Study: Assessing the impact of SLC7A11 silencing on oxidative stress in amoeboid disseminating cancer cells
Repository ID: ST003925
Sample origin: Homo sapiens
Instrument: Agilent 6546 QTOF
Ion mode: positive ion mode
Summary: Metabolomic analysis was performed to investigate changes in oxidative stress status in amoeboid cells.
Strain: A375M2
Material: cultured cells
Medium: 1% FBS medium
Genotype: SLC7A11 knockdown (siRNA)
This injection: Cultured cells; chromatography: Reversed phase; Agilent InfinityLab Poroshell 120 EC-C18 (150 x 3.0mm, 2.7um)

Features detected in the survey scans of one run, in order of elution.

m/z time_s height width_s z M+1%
654.765 846 5.7e3 156 - -
263.123 846 5.7e3 7 - -
258.880 847 9.0e3 236 - -
588.820 848 5.9e3 86 - -
418.870 851 5.8e3 14 - -
447.289 852 1.7e4 15 1 31
239.965 853 7.2e3 205 - -
247.203 853 4.9e3 14 - -
200.235 853 4.6e3 4 - -
318.277 854 5.2e3 4 - -
202.215 854 5.2e3 6 - -
295.148 854 4.6e3 12 - -
289.138 855 6.5e3 8 - -
396.891 855 5.6e3 57 - -
341.154 855 5.3e3 22 - -
490.294 856 5.0e3 10 - -
394.850 857 5.5e3 151 - -
235.203 858 5.9e3 12 - -
514.297 860 1.4e4 5 - -
424.108 860 1.0e4 7 - -
536.278 861 1.9e4 5 1 38
632.781 861 4.8e3 17 - -
267.117 861 4.8e3 5 - -
117.930 862 9.3e3 137 - -
589.448 863 1.5e4 6 1 38
360.271 864 1.4e4 5 - -
348.184 866 4.9e3 4 - -
355.329 867 1.2e4 6 - -
467.392 867 9.0e3 5 - -
235.128 868 5.2e3 13 - -
270.275 868 4.8e3 8 - -
381.305 869 6.6e3 4 - -
163.106 869 6.4e3 4 - -
118.946 869 5.8e3 115 - -
438.294 869 5.2e3 58 - -
710.193 870 6.3e3 4 - -
643.265 870 5.0e3 5 - -
109.942 870 4.8e3 63 - -
626.240 871 1.7e4 6 1 45
332.597 871 9.5e3 6 2 38
336.176 871 9.4e3 5 - -
664.194 871 7.1e3 6 1 39
475.323 871 5.5e3 10 - -
840.148 871 5.2e3 5 - -
267.644 871 4.7e3 40 - -
321.144 872 1.2e4 5 - -
462.839 872 6.1e3 40 - -
337.196 874 9.4e3 7 - -
281.097 874 5.6e3 6 - -
196.915 875 7.3e3 9 - -
519.319 876 8.3e3 63 - -
299.108 876 5.2e3 6 - -
523.176 877 2.1e4 5 1 40
226.251 877 1.2e4 6 - -
183.111 877 4.6e3 6 - -
632.785 878 5.3e3 90 - -
213.144 879 6.7e3 6 - -
373.217 879 5.8e3 15 - -
418.866 879 4.6e3 8 - -
475.320 880 5.3e3 126 - -
676.748 880 4.8e3 56 - -
491.127 881 6.8e3 4 - -
331.101 881 4.7e3 10 - -
632.779 882 5.6e3 13 - -
212.116 884 1.4e4 5 - -
456.823 884 9.9e3 223 - -
119.084 886 1.4e4 5 - -
191.105 887 1.1e4 5 - -
104.106 887 6.3e3 26 - -
236.908 887 5.1e3 29 - -
172.168 887 5.0e3 4 - -
196.915 889 6.0e3 7 - -
271.273 891 1.1e4 10 - -
557.215 891 4.9e3 4 - -
271.272 892 1.3e4 7 - -
279.154 892 8.4e3 7 - -
355.329 892 8.0e3 5 - -
588.822 892 4.6e3 69 - -
326.866 893 6.9e3 170 - -
313.355 895 2.0e4 10 1 34
453.207 895 7.6e3 5 - -
285.288 896 1.1e4 6 - -
240.230 896 6.7e3 9 - -
301.282 897 9.7e3 6 - -
522.351 897 6.5e3 37 - -
567.275 897 5.3e3 6 - -
320.329 897 4.5e3 9 - -
295.066 898 9.8e3 6 - -
230.246 899 1.2e4 5 - -
340.279 899 1.1e4 4 - -
110.008 899 5.9e3 127 - -
318.310 899 5.8e3 5 - -
501.194 899 4.8e3 4 - -
539.150 900 1.0e4 6 1 34
240.134 900 8.7e3 6 - -
400.199 900 7.3e3 20 1 30
218.152 900 5.8e3 6 - -
396.895 901 5.3e3 115 - -
440.857 902 5.9e3 81 - -
255.111 902 5.0e3 13 - -
362.323 904 1.2e4 6 - -
384.306 904 7.8e3 6 1 32
186.220 905 1.1e4 5 - -
252.266 905 5.8e3 8 - -
283.308 905 4.6e3 10 - -
610.810 905 4.5e3 5 - -
548.336 906 7.1e3 10 1 31
266.281 906 6.3e3 7 - -
268.297 906 5.8e3 8 - -
241.262 906 5.3e3 6 - -
269.293 906 4.9e3 8 - -
224.235 906 4.6e3 5 - -
326.314 907 7.0e3 5 - -
210.220 907 5.6e3 4 - -
519.311 907 4.8e3 5 - -
397.340 908 1.3e4 7 1 28
382.338 908 5.2e3 6 - -
320.850 908 4.7e3 145 - -
331.247 909 1.7e4 5 1 28
343.293 909 1.4e4 7 1 37
365.274 909 5.4e3 5 - -
240.230 910 1.3e4 7 - -
506.334 910 8.1e3 16 - -
519.143 910 7.2e3 4 - -
244.261 913 4.8e3 6 - -
246.126 914 1.0e4 6 - -
323.302 914 8.7e3 4 - -
341.314 914 4.8e3 5 - -
523.175 915 7.8e3 7 1 45
397.179 915 4.9e3 9 - -
418.876 916 6.6e3 189 - -
339.175 916 5.7e3 4 - -
539.387 916 5.2e3 21 - -
339.132 917 4.9e3 6 - -
236.909 917 4.6e3 37 - -
434.842 919 9.3e3 90 - -
372.869 920 4.5e3 29 - -
373.116 921 2.0e4 6 1 25
471.216 921 9.9e3 22 - -
353.386 921 6.2e3 10 - -
250.176 922 1.2e4 11 1 27
773.269 923 8.9e3 6 1 46
200.236 924 1.9e4 5 1 14
733.274 924 4.6e3 4 - -
441.207 925 2.0e4 6 1 26
485.231 925 6.9e3 9 1 31
478.805 925 5.0e3 161 - -
244.261 926 1.6e4 5 - -
414.329 926 1.4e4 4 - -
254.246 926 4.5e3 6 - -
501.386 928 1.9e4 6 1 40
227.124 928 1.9e4 7 1 12
353.155 928 5.4e3 6 - -
332.329 929 6.8e3 10 1 31
475.322 930 8.3e3 107 1 39
126.936 930 5.7e3 41 - -
301.073 931 1.4e4 6 1 19
586.403 931 1.3e4 9 1 29
263.235 931 7.0e3 31 - -
279.090 931 5.3e3 6 - -
320.202 932 1.3e4 7 1 34
311.304 932 5.8e3 8 - -
275.235 932 4.7e3 29 - -
435.151 933 9.9e3 9 - -
443.230 933 5.8e3 5 - -
242.282 933 5.0e3 9 - -
426.159 934 5.4e3 6 - -
293.204 934 4.8e3 9 - -
441.206 937 6.6e3 5 - -
437.232 938 4.5e3 80 - -
475.389 939 5.6e3 5 - -
431.258 941 5.9e3 13 - -
626.240 941 4.8e3 12 - -
453.074 943 2.3e4 6 1 31
274.096 943 5.2e3 5 - -
367.133 944 5.1e3 7 - -
244.262 945 8.3e3 5 - -
381.186 947 8.6e3 8 1 30
610.804 947 5.1e3 24 - -
275.235 949 5.4e3 19 - -
295.089 950 4.6e3 7 - -
228.267 951 1.7e4 6 1 20
387.319 951 1.1e4 6 - -
276.267 951 4.5e3 5 - -
228.242 952 1.1e4 5 - -
214.926 952 7.2e3 7 - -
196.916 952 5.0e3 56 - -
180.101 952 4.5e3 5 - -
273.089 953 1.4e4 5 1 26
280.262 953 1.1e4 5 - -
207.031 953 5.5e3 5 - -
355.330 954 2.4e4 6 1 23
440.859 954 6.0e3 111 - -
315.298 955 9.4e3 7 - -
391.206 955 5.5e3 6 - -
611.241 956 5.6e3 8 1 34
225.194 957 6.0e3 6 - -
773.269 958 8.7e3 5 1 37
270.277 959 8.6e3 5 - -
467.156 959 8.3e3 6 1 31
